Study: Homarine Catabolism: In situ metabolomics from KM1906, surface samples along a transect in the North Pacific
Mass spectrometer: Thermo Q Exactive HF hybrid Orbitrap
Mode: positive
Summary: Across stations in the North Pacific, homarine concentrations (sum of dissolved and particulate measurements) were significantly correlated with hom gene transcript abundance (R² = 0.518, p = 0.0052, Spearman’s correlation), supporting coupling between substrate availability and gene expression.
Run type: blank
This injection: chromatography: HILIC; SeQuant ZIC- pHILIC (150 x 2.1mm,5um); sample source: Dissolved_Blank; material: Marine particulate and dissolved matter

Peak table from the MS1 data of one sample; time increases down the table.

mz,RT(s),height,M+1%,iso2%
240.170,270,1.5e4,-,-
211.169,270,1.5e4,-,-
117.102,271,2.4e4,-,-
262.238,271,2.0e4,-,-
246.243,272,2.1e4,-,-
170.154,272,1.9e4,-,-
128.144,272,1.8e4,-,-
150.055,273,5.4e4,-,-
234.133,273,1.8e4,-,-
73.040,273,1.5e4,-,-
122.071,273,1.5e4,-,-
215.045,274,2.8e4,-,-
153.077,274,1.8e4,-,-
171.101,274,1.8e4,-,-
208.181,274,1.6e4,-,-
214.984,274,1.6e4,-,-
139.075,274,1.5e4,-,-
135.067,274,1.5e4,-,-
131.163,274,1.4e4,-,-
99.056,274,6.4e4,-,-
239.128,274,2.4e4,-,-
399.891,274,2.1e4,-,-
274.093,274,1.6e4,-,-
200.128,275,4.3e4,-,-
316.285,275,2.1e4,-,-
166.117,275,1.7e4,-,-
213.093,275,1.6e4,-,-
145.040,276,2.3e4,-,-
156.991,276,1.9e4,-,-
318.300,276,1.7e4,-,-
140.959,276,1.7e4,-,-
432.238,276,1.7e4,-,-
366.373,276,1.6e4,-,-
383.114,276,1.6e4,-,-
230.175,276,1.6e4,-,-
278.903,277,3.0e4,-,-
416.373,277,1.8e4,-,-
316.188,277,1.5e4,-,-
164.054,278,3.4e4,-,-
134.118,278,2.3e4,-,-
146.060,278,2.0e4,-,-
258.279,278,1.6e4,-,-
130.109,278,1.6e4,-,-
135.117,278,1.6e4,-,-
157.123,278,1.5e4,-,-
187.999,279,4.2e4,-,-
189.997,279,2.3e4,-,-
394.353,279,1.9e4,-,-
211.097,279,1.8e4,-,-
98.051,280,2.8e4,-,-
99.081,280,2.2e4,-,-
438.379,280,2.0e4,-,-
137.071,280,1.8e4,-,-
88.096,280,1.8e4,-,-
437.345,280,1.7e4,-,-
136.076,280,1.6e4,-,-
112.112,280,1.6e4,-,-
166.086,280,1.5e4,-,-
98.049,281,4.1e4,-,-
382.877,281,2.2e4,-,-
95.801,281,2.1e4,-,-
228.123,281,1.7e4,-,-
371.327,282,2.3e4,-,-
213.160,282,2.3e4,-,-
218.936,282,2.2e4,-,-
132.121,282,2.0e4,-,-
65.027,282,1.9e4,-,-
482.405,282,1.6e4,-,-
233.915,282,1.5e4,-,-
183.169,283,2.2e4,-,-
104.037,283,1.6e4,-,-
199.144,283,1.5e4,-,-
101.108,284,2.4e4,-,-
240.066,284,1.9e4,-,-
218.211,284,1.5e4,-,-
153.127,285,1.7e4,-,-
121.101,285,1.6e4,-,-
230.065,285,1.6e4,-,-
105.045,285,3.8e4,-,-
273.253,285,1.8e4,-,-
114.105,286,2.1e4,-,-
334.310,286,1.8e4,-,-
154.086,286,1.6e4,-,-
96.289,287,1.7e4,-,-
234.134,288,2.0e4,-,-
398.994,288,1.9e4,-,-
120.081,288,1.6e4,-,-
97.042,289,7.2e4,-,-
285.200,289,5.0e4,-,-
244.264,289,2.9e4,-,-
288.113,289,2.9e4,-,-
204.066,289,2.7e4,-,-
358.234,289,2.3e4,-,-
428.276,289,1.7e4,-,-
95.037,289,1.6e4,-,-
148.993,290,4.2e4,-,-
203.045,290,3.2e4,-,-
126.091,290,2.1e4,-,-
482.405,290,2.0e4,-,-
394.352,290,1.9e4,-,-
425.267,290,1.8e4,-,-
177.066,290,1.7e4,-,-
346.025,290,1.6e4,-,-
183.149,291,1.8e4,-,-
318.300,291,1.7e4,-,-
131.163,291,1.7e4,-,-
264.160,291,1.7e4,-,-
136.062,292,5.0e4,-,-
319.055,292,5.0e4,-,-
147.055,292,4.2e4,-,-
300.998,292,4.1e4,-,-
312.229,292,4.1e4,-,-
209.013,292,2.5e4,-,-
262.144,292,2.5e4,-,-
362.900,292,2.4e4,-,-
314.147,292,2.2e4,-,-
227.332,293,2.6e4,-,-
208.170,293,2.5e4,-,-
552.871,293,2.2e4,-,-
152.128,293,1.9e4,-,-
399.109,294,3.6e4,-,-
343.154,294,2.0e4,-,-
82.066,294,1.9e4,-,-
570.843,294,1.8e4,-,-
137.071,295,2.0e4,-,-
251.985,295,2.0e4,-,-
189.149,295,1.7e4,-,-
185.154,295,1.5e4,-,-
160.097,296,2.1e4,-,-
63.064,296,1.6e4,-,-
385.976,297,2.1e4,-,-
148.039,297,1.9e4,-,-
246.243,297,1.5e4,-,-
297.041,297,1.5e4,-,-
111.081,297,2.8e4,-,-
196.080,297,1.8e4,-,-
192.944,298,6.0e4,-,-
223.977,298,5.4e4,-,-
98.985,298,4.3e4,-,-
100.040,298,2.9e4,-,-
475.297,298,2.8e4,-,-
69.045,298,2.4e4,-,-
182.118,298,1.9e4,-,-
230.175,298,1.6e4,-,-
113.071,298,1.6e4,-,-
150.128,298,1.5e4,-,-
128.144,298,1.4e4,-,-
220.133,299,6.7e4,-,-
240.142,299,6.6e4,-,-
131.043,299,4.4e4,-,-
123.941,299,2.8e4,-,-
340.348,299,2.4e4,-,-
210.029,299,2.0e4,-,-
198.149,299,1.7e4,-,-
278.202,299,1.6e4,-,-
106.066,300,1.7e4,-,-
334.310,300,1.7e4,-,-
284.295,300,1.6e4,-,-
350.326,300,1.5e4,-,-
211.097,300,1.5e4,-,-
154.119,301,4.2e4,-,-
120.056,301,2.4e4,-,-
409.051,301,2.3e4,-,-
191.045,301,2.3e4,-,-
243.207,301,2.2e4,-,-
485.865,301,2.1e4,-,-
105.070,301,1.8e4,-,-
194.959,301,1.7e4,-,-
120.081,301,1.5e4,-,-
257.153,302,6.2e4,-,-
404.032,302,2.9e4,-,-
313.176,302,2.7e4,-,-
157.097,302,1.8e4,-,-
378.905,302,1.8e4,-,-
228.123,302,1.7e4,-,-
216.020,303,4.7e4,-,-
338.056,303,2.2e4,-,-
144.077,303,1.8e4,-,-
143.107,303,1.7e4,-,-
84.045,303,1.7e4,-,-
139.075,303,1.7e4,-,-
140.011,303,1.6e4,-,-
199.049,303,1.6e4,-,-
158.081,303,1.6e4,-,-
134.097,303,1.6e4,-,-
187.050,304,6.6e4,-,-
211.108,304,3.4e4,-,-
256.165,304,2.8e4,-,-
456.883,304,2.7e4,-,-
255.075,304,2.5e4,-,-
278.211,304,2.0e4,-,-
84.081,304,1.9e4,-,-
230.045,304,1.9e4,-,-
170.118,304,1.8e4,-,-
196.957,304,1.5e4,-,-
277.922,305,5.0e4,-,-
91.051,305,2.7e4,-,-
113.071,305,1.9e4,-,-
251.223,305,1.7e4,-,-
101.079,305,1.7e4,-,-
186.066,305,1.5e4,-,-
173.129,306,1.5e4,-,-
447.347,306,1.5e4,-,-
206.045,306,1.5e4,-,-
357.098,307,3.0e4,-,-
427.108,307,2.6e4,-,-
132.121,308,1.8e4,-,-
264.160,308,1.5e4,-,-
129.102,309,2.2e4,-,-
114.066,309,3.7e4,-,-
117.066,309,2.4e4,-,-
155.118,309,1.8e4,-,-
185.117,309,1.6e4,-,-
198.113,309,1.5e4,-,-
134.090,310,4.9e4,-,-
139.112,310,1.9e4,-,-
215.045,310,1.6e4,-,-
160.023,311,2.0e4,-,-
339.088,311,1.8e4,-,-
150.085,311,1.7e4,-,-
166.080,312,2.3e4,-,-
105.070,312,1.7e4,-,-
262.238,312,1.5e4,-,-
134.118,313,1.9e4,-,-
176.128,313,1.8e4,-,-
181.014,313,1.8e4,-,-
131.162,313,1.5e4,-,-
202.144,313,1.5e4,-,-
157.170,314,1.7e4,-,-
109.065,314,1.5e4,-,-
450.184,314,1.5e4,-,-
382.130,315,2.4e4,-,-
136.076,315,2.2e4,-,-
125.096,315,2.1e4,-,-
98.089,315,2.1e4,-,-
330.264,315,1.5e4,-,-
134.090,316,6.9e4,-,-
226.160,316,5.0e4,-,-
133.084,316,3.9e4,-,-
360.180,316,2.7e4,-,-
493.327,316,2.3e4,-,-
126.075,316,2.0e4,-,-
356.279,316,2.0e4,-,-
136.100,316,1.8e4,-,-
533.280,316,1.7e4,-,-
268.154,316,1.6e4,-,-
214.984,316,1.6e4,-,-
180.096,317,3.9e4,-,-
119.060,317,2.7e4,-,-
250.086,317,2.4e4,-,-
151.091,318,4.1e4,-,-
113.060,318,2.1e4,-,-
213.093,318,1.8e4,-,-
155.118,318,1.6e4,-,-
437.345,318,1.6e4,-,-
150.027,319,3.5e4,-,-
71.069,319,2.2e4,-,-
156.991,319,2.1e4,-,-
156.029,319,2.1e4,-,-
278.202,319,1.8e4,-,-
171.101,319,1.6e4,-,-
132.066,320,4.3e4,-,-
399.891,320,1.7e4,-,-
709.515,320,1.6e4,-,-
141.508,320,4.0e4,-,-
116.053,320,2.4e4,-,-
273.253,320,1.9e4,-,-
146.118,320,1.8e4,-,-
147.080,320,1.8e4,-,-
165.139,321,3.0e4,-,-
153.091,321,2.4e4,-,-
60.058,321,2.3e4,-,-
428.276,321,2.0e4,-,-
394.353,321,1.9e4,-,-
153.077,321,1.8e4,-,-
234.133,321,1.6e4,-,-
208.191,321,1.6e4,-,-
84.058,322,3.5e4,-,-
124.076,322,1.6e4,-,-
297.041,323,1.5e4,-,-
198.128,324,3.0e4,-,-
105.034,325,2.8e4,-,-
225.065,326,2.2e4,-,-
212.164,326,1.8e4,-,-
111.056,327,7.5e4,-,-
98.091,327,7.2e4,-,-
96.056,327,6.2e4,-,-
134.090,328,7.0e4,-,-
144.081,328,5.5e4,-,-
123.056,328,3.7e4,-,-
182.109,328,3.6e4,-,-
155.118,328,3.1e4,-,-
208.934,328,2.1e4,-,-
97.051,329,3.4e4,-,-
84.056,329,3.3e4,-,-
75.094,329,2.7e4,-,-
493.328,329,2.6e4,-,-
106.065,329,2.3e4,-,-
193.095,329,2.2e4,-,-
69.045,330,4.5e4,-,-
141.509,330,5.1e4,-,-
140.640,330,4.9e4,-,-
219.047,330,3.9e4,-,-
107.061,330,3.8e4,-,-
122.060,330,2.5e4,-,-
243.207,330,2.2e4,-,-
109.065,330,2.0e4,-,-
137.107,330,1.8e4,-,-
384.145,330,1.6e4,-,-
212.074,331,7.4e4,-,-
152.047,331,4.1e4,-,-
193.134,331,3.1e4,-,-
111.067,331,2.8e4,-,-
208.170,331,2.2e4,-,-
150.027,331,2.2e4,-,-
97.048,331,1.8e4,-,-
339.088,331,1.7e4,-,-
115.076,331,1.5e4,-,-
492.324,332,6.5e4,-,-
86.097,332,5.0e4,-,-
125.096,332,3.1e4,-,-
101.079,332,2.4e4,-,-
113.071,332,1.7e4,-,-
119.061,333,5.5e4,-,-
96.077,333,4.1e4,-,-
84.081,333,2.6e4,-,-
68.050,333,2.5e4,-,-
218.937,333,2.4e4,-,-
117.102,333,2.2e4,-,-
93.041,334,6.1e4,-,-
207.018,334,5.8e4,-,-
227.324,334,4.0e4,-,-
151.097,334,2.2e4,-,-
106.053,335,3.5e4,-,-
248.164,335,2.7e4,-,-
297.041,335,1.6e4,-,-
101.108,336,2.8e4,-,-
213.160,336,2.6e4,-,-
324.217,336,2.6e4,-,-
160.023,336,2.4e4,-,-
241.155,337,8.3e4,-,-
95.086,337,4.3e4,-,-
124.050,337,2.0e4,-,-
199.054,338,2.3e4,-,-
208.181,338,2.0e4,-,-
475.298,338,1.8e4,-,-
105.045,339,4.8e4,-,-
85.051,339,2.5e4,-,-
246.242,339,1.9e4,-,-
166.086,340,3.4e4,-,-
60.058,340,2.7e4,-,-
78.034,340,3.2e4,-,-
536.166,340,3.0e4,-,-
181.122,341,4.6e4,-,-
141.509,341,3.7e4,-,-
212.212,341,3.6e4,-,-
154.050,341,3.3e4,-,-
388.212,341,3.2e4,-,-
225.134,341,3.0e4,-,-
139.018,341,2.9e4,-,-
127.125,341,2.8e4,-,-
356.279,341,2.7e4,-,-
89.060,341,2.4e4,-,-
313.176,341,2.3e4,-,-
174.113,341,1.9e4,-,-
200.133,342,6.3e4,-,-
120.081,342,3.9e4,-,-
91.051,343,3.4e4,-,-
208.170,343,3.3e4,-,-
67.042,343,3.3e4,-,-
167.045,343,2.5e4,-,-
158.097,343,2.5e4,-,-
170.154,343,2.0e4,-,-
340.268,344,6.5e4,-,-
420.332,344,4.0e4,-,-
187.126,344,3.8e4,-,-
202.180,344,2.8e4,-,-
140.950,344,2.3e4,-,-
208.181,344,1.9e4,-,-
155.107,345,2.3e4,-,-
141.198,345,2.2e4,-,-
211.097,345,1.8e4,-,-
358.201,346,5.9e4,-,-
141.162,346,3.5e4,-,-
199.054,346,2.4e4,-,-
141.509,347,5.1e4,-,-
208.127,347,4.5e4,-,-
318.028,347,3.9e4,-,-
105.045,347,3.8e4,-,-
360.181,347,2.9e4,-,-
312.229,347,2.5e4,-,-
340.348,347,1.9e4,-,-
249.185,347,1.9e4,-,-
228.232,348,4.7e4,-,-
384.358,348,4.2e4,-,-
173.130,348,3.3e4,-,-
520.355,348,3.1e4,-,-
289.248,348,2.9e4,-,-
170.118,348,2.2e4,-,-
102.067,349,5.5e4,-,-
